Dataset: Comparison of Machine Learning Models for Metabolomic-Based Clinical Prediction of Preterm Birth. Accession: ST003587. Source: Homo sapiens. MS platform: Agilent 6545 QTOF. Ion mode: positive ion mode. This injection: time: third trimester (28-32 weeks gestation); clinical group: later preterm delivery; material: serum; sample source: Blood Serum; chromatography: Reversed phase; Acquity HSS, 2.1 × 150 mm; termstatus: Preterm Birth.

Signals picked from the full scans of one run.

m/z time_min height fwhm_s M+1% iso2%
185.079 3.08 1.1e4 4 6 -
431.226 3.08 9.0e3 3 - -
301.125 3.10 1.8e4 3 9 -
197.079 3.12 1.4e4 4 7 -
201.111 3.12 2.9e5 4 5 1
231.170 3.13 1.8e4 3 9 -
157.084 3.15 3.0e5 5 4 -
219.054 3.16 7.0e3 5 8 -
227.139 3.18 1.6e4 3 9 -
195.111 3.18 3.0e4 4 7 -
185.043 3.18 1.6e4 5 5 -
302.196 3.20 1.7e4 3 13 -
207.111 3.21 2.7e4 3 7 -
376.232 3.21 4.9e3 3 17 -
223.058 3.22 1.5e4 3 8 -
239.139 3.24 7.3e4 4 9 1
215.089 3.24 1.5e4 3 7 -
261.121 3.24 1.3e4 4 10 -
187.095 3.27 1.7e5 3 4 -
305.147 3.27 3.1e4 10 10 -
169.084 3.27 2.9e4 4 5 -
404.215 3.27 8.2e3 3 19 -
229.068 3.29 2.8e4 4 6 1
211.094 3.31 1.7e4 11 - -
199.094 3.31 6.1e3 9 - -
181.084 3.32 5.1e3 4 - -
582.298 3.33 5.3e3 3 21 -
323.157 3.34 9.3e3 4 10 -
185.079 3.36 6.0e4 3 4 -
207.061 3.36 4.0e4 3 4 -
127.075 3.36 1.7e4 3 6 -
247.049 3.36 6.8e3 4 6 -
241.104 3.36 1.0e4 4 8 -
260.149 3.37 5.3e3 5 - -
224.090 3.38 1.1e5 3 6 -
215.089 3.38 9.5e3 3 7 -
197.079 3.38 2.8e4 3 6 -
243.183 3.38 8.4e3 3 25 -
303.142 3.40 1.7e4 3 9 -
261.131 3.41 1.6e5 3 7 -
239.148 3.41 5.5e3 3 9 -
293.147 3.42 5.7e3 5 - -
157.084 3.43 4.6e5 3 4 -
135.102 3.43 8.9e3 3 6 -
183.063 3.44 2.5e4 4 5 -
263.137 3.44 2.4e4 3 8 -
221.170 3.45 6.8e3 4 28 -
159.092 3.46 1.2e4 3 9 -
227.082 3.46 8.9e3 3 11 -
200.129 3.46 7.2e3 3 9 -
188.072 3.47 5.8e5 4 9 -
205.098 3.47 5.6e5 4 11 -
434.226 3.47 8.8e4 4 15 1
146.060 3.47 1.8e4 3 8 -
275.110 3.47 1.3e4 3 11 -
144.081 3.47 1.3e4 4 - -
118.065 3.47 1.3e4 3 7 -
132.081 3.47 9.0e3 4 9 -
170.061 3.47 5.3e3 3 - -
394.233 3.47 5.0e3 10 19 -
416.216 3.49 1.1e5 11 16 -
305.156 3.50 1.8e4 3 8 -
219.110 3.50 8.3e3 3 10 -
183.100 3.50 7.4e3 4 - -
372.189 3.52 6.3e3 15 17 -
231.121 3.53 1.8e4 3 7 -
281.113 3.53 1.2e4 3 12 -
233.063 3.53 8.2e3 3 6 -
217.098 3.53 1.7e4 3 8 -
237.160 3.53 1.5e4 3 10 -
241.105 3.53 1.0e4 4 9 -
445.241 3.54 4.9e3 3 27 -
506.246 3.54 6.3e3 4 19 -
231.170 3.54 5.1e3 3 11 -
169.017 3.57 1.6e4 4 5 -
105.526 3.57 7.5e3 4 - -
153.053 3.57 7.5e3 4 7 -
175.035 3.57 1.5e5 4 4 -
327.079 3.57 4.0e4 3 7 1
305.097 3.57 3.5e4 3 7 1
150.044 3.57 1.2e4 3 10 -
261.144 3.57 1.1e4 3 9 -
299.080 3.57 9.7e3 3 11 -
113.060 3.57 9.6e3 4 8 -
261.123 3.57 5.3e3 4 - -
261.064 3.57 4.9e3 4 - -
420.201 3.58 6.1e3 3 21 -
241.155 3.58 1.1e5 3 9 1
227.089 3.58 5.9e4 4 6 -
263.137 3.58 8.1e3 3 10 -
251.176 3.59 1.2e5 3 9 1
103.089 3.59 5.5e4 3 1 -
121.089 3.59 5.4e4 3 6 -
151.033 3.59 2.7e4 4 5 3
126.091 3.59 1.5e4 3 - -
300.217 3.59 9.6e3 3 14 -
209.129 3.59 7.8e3 3 12 -
103.590 3.59 7.5e3 3 - -
542.294 3.59 6.9e3 4 - -
432.210 3.59 6.4e3 6 17 -
